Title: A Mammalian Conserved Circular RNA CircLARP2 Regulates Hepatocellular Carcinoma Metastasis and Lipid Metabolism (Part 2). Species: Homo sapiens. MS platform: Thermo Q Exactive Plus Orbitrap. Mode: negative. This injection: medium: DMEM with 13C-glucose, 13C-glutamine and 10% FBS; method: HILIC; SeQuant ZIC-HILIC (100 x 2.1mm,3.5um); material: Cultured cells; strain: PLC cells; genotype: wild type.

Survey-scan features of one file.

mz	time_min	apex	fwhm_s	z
615.340	4.75	4.2e5	3	1
464.309	4.75	1.7e5	2	-
462.303	4.75	2.5e5	2	-
461.299	4.75	1.7e5	2	-
612.331	4.75	4.2e5	3	-
538.100	4.75	3.1e5	7	-
460.296	4.75	2.2e5	2	-
243.196	4.75	2.2e5	2	-
463.306	4.75	2.1e5	3	-
518.250	4.75	2.0e5	2	-
391.094	4.76	5.4e5	8	-
623.043	4.76	2.9e5	11	-
459.081	4.76	5.3e5	8	1
312.160	4.76	2.7e5	2	-
118.927	4.77	3.6e5	2	-
403.118	4.77	2.5e5	8	-
595.056	4.77	2.2e5	6	-
741.060	4.77	2.0e5	4	-
477.040	4.77	1.8e5	6	-
389.071	4.77	1.8e5	2	-
632.423	4.77	2.0e5	3	-
321.243	4.79	1.1e6	4	1
148.061	4.79	8.9e5	16	-
527.069	4.79	3.3e5	8	-
605.085	4.80	7.3e5	8	1
555.056	4.80	4.9e5	9	-
673.072	4.80	3.9e5	4	-
118.927	4.80	3.7e5	2	-
685.028	4.80	2.5e5	7	-
269.212	4.80	2.5e5	3	-
365.230	4.81	6.1e5	3	1
433.218	4.81	2.8e5	3	-
592.266	4.81	2.4e5	2	1
363.215	4.82	2.1e5	4	-
397.238	4.82	1.8e5	1	-
550.355	4.82	9.4e5	2	-
547.345	4.82	5.4e5	2	-
761.475	4.82	4.8e5	3	1
546.342	4.82	4.1e5	3	-
271.228	4.82	1.8e5	2	-
549.352	4.83	9.9e5	2	-
555.372	4.83	9.8e5	2	1
609.312	4.83	8.1e5	2	1
548.349	4.83	7.6e5	2	-
478.293	4.83	3.6e5	2	1
545.338	4.83	2.1e5	2	-
416.338	4.83	1.9e5	2	-
481.304	4.83	5.8e5	2	-
606.303	4.83	5.2e5	2	1
758.465	4.83	2.7e5	3	-
656.319	4.83	2.6e5	2	1
677.300	4.83	2.3e5	3	1
384.089	4.83	2.2e5	3	-
811.491	4.83	2.2e5	2	-
808.481	4.83	2.1e5	2	-
619.346	4.83	2.1e5	2	-
627.271	4.83	1.6e5	2	-
337.143	4.84	8.0e5	2	-
656.252	4.84	3.9e5	1	-
659.328	4.84	3.9e5	2	-
339.139	4.84	3.2e5	2	-
436.059	4.85	2.4e5	3	-
102.938	4.85	3.1e5	43	-
345.243	4.86	2.2e5	3	-
118.927	4.86	3.9e5	4	-
128.950	4.86	3.7e5	10	-
691.031	4.86	1.7e5	3	-
615.341	4.86	3.6e5	2	1
612.331	4.86	3.2e5	2	1
120.066	4.88	2.6e5	87	-
321.243	4.89	1.2e6	6	1
460.296	4.89	6.6e5	2	-
461.300	4.89	6.0e5	2	-
635.329	4.89	5.9e5	2	1
464.309	4.89	5.3e5	2	-
458.290	4.89	4.0e5	2	-
703.316	4.89	2.1e5	2	-
553.198	4.89	1.9e5	2	-
457.286	4.89	1.8e5	2	-
463.306	4.89	6.6e5	2	-
518.250	4.89	6.1e5	2	1
465.313	4.89	5.4e5	2	1
459.293	4.89	2.9e5	2	-
556.326	4.89	1.9e5	2	-
586.238	4.89	1.8e5	3	1
550.188	4.89	1.6e5	2	-
462.303	4.90	6.9e5	2	-
521.260	4.90	4.2e5	2	1
632.318	4.90	3.4e5	3	1
766.434	4.90	2.8e5	2	-
603.214	4.90	2.6e5	3	1
529.325	4.90	2.4e5	3	1
456.283	4.90	2.4e5	2	-
571.276	4.90	8.2e5	2	1
636.253	4.90	6.5e5	2	1
600.204	4.90	5.7e5	2	1
303.233	4.90	3.8e5	2	1
639.264	4.90	3.2e5	2	1
707.251	4.90	1.9e5	2	-
558.237	4.90	1.8e5	2	-
704.241	4.91	2.6e5	2	1
297.243	4.91	1.0e6	2	1
118.927	4.92	4.0e5	3	-
595.276	4.93	3.5e5	2	1
660.254	4.93	2.4e5	2	1
363.215	4.93	1.8e5	2	-
592.266	4.93	5.5e5	2	1
624.204	4.94	2.0e5	3	-
467.317	4.95	5.6e5	2	1
118.927	4.95	3.6e5	2	-
158.978	4.95	2.1e5	5	-
659.329	4.96	2.5e5	2	1
310.914	4.96	1.7e5	8	-
479.288	4.96	9.8e5	2	1
544.266	4.96	2.7e5	2	1
656.318	4.96	2.6e5	2	1
547.276	4.97	1.7e5	2	-
132.923	4.97	2.7e5	43	-
148.939	4.98	2.3e5	11	-
148.061	4.99	8.1e5	21	-
271.228	5.00	3.7e5	2	-
435.234	5.00	2.9e5	2	-
290.243	5.00	2.2e5	2	-
367.246	5.00	6.8e5	2	1
294.256	5.00	2.8e5	2	-
114.934	5.00	6.6e5	31	-
352.211	5.00	2.4e5	2	-
292.250	5.01	3.0e5	2	-
269.212	5.01	3.0e5	3	-
296.263	5.01	2.0e5	2	-
558.237	5.02	3.7e5	2	1
707.250	5.02	2.9e5	2	-
704.241	5.03	6.9e5	2	1
603.214	5.03	6.0e5	2	1
639.263	5.03	5.2e5	3	1
526.294	5.03	5.0e5	2	1
772.229	5.03	3.3e5	3	1
303.233	5.03	3.2e5	2	-
766.434	5.03	3.1e5	2	1
654.212	5.03	2.8e5	2	1
657.222	5.03	2.4e5	2	-
788.416	5.03	2.2e5	2	1
561.247	5.03	2.0e5	2	-
775.239	5.03	1.9e5	2	-
626.225	5.03	1.8e5	2	1
160.974	5.03	1.8e5	44	-
722.200	5.03	1.8e5	2	-
529.304	5.03	2.5e5	2	1
118.927	5.04	3.4e5	2	-
640.197	5.04	1.7e5	3	-
555.341	5.04	1.1e6	2	1
552.331	5.04	7.7e5	2	1
408.252	5.04	4.7e5	3	1
635.328	5.04	3.9e5	3	1
632.318	5.04	3.1e5	3	-
507.319	5.04	1.8e5	3	-
498.320	5.04	4.8e5	2	1
703.316	5.04	2.2e5	2	1
321.243	5.05	9.4e5	2	1
249.150	5.05	9.1e5	3	1
243.196	5.05	3.9e5	3	-
301.266	5.05	3.3e5	3	1
387.156	5.06	2.2e5	3	-
323.259	5.06	2.1e5	13	-
511.291	5.06	2.0e5	3	-
541.325	5.06	2.7e5	3	1
538.315	5.06	1.9e5	2	-
539.359	5.07	4.1e5	2	1
310.931	5.07	2.5e5	20	-
526.315	5.07	8.9e5	2	1
537.352	5.07	4.5e5	2	1
535.345	5.07	3.6e5	3	-
534.342	5.07	2.8e5	2	-
536.349	5.07	2.6e5	2	-
345.243	5.07	2.1e5	3	-
597.313	5.07	2.0e5	2	-
297.243	5.07	5.7e5	2	1
988.918	5.08	1.7e5	9	-
309.174	5.09	1.1e6	8	-
118.927	5.09	3.3e5	2	-
278.875	5.09	1.8e5	22	-
283.137	5.09	1.8e5	2	-
310.177	5.11	1.8e5	8	-
544.266	5.11	6.2e5	2	1
547.276	5.11	3.9e5	2	1
383.328	5.11	2.7e5	2	1
388.858	5.11	2.6e5	14	-
464.278	5.11	3.1e5	2	1
612.253	5.11	2.8e5	2	1
313.306	5.11	2.2e5	2	-
158.892	5.11	2.1e5	30	-
467.288	5.11	2.0e5	2	-
576.203	5.11	1.9e5	2	1
194.924	5.12	7.6e5	43	-
367.246	5.12	5.9e5	2	1
435.234	5.12	2.8e5	2	-
309.292	5.12	1.8e5	2	1
136.894	5.13	3.2e5	36	-
311.299	5.13	2.3e5	2	-
593.357	5.13	6.8e5	2	1
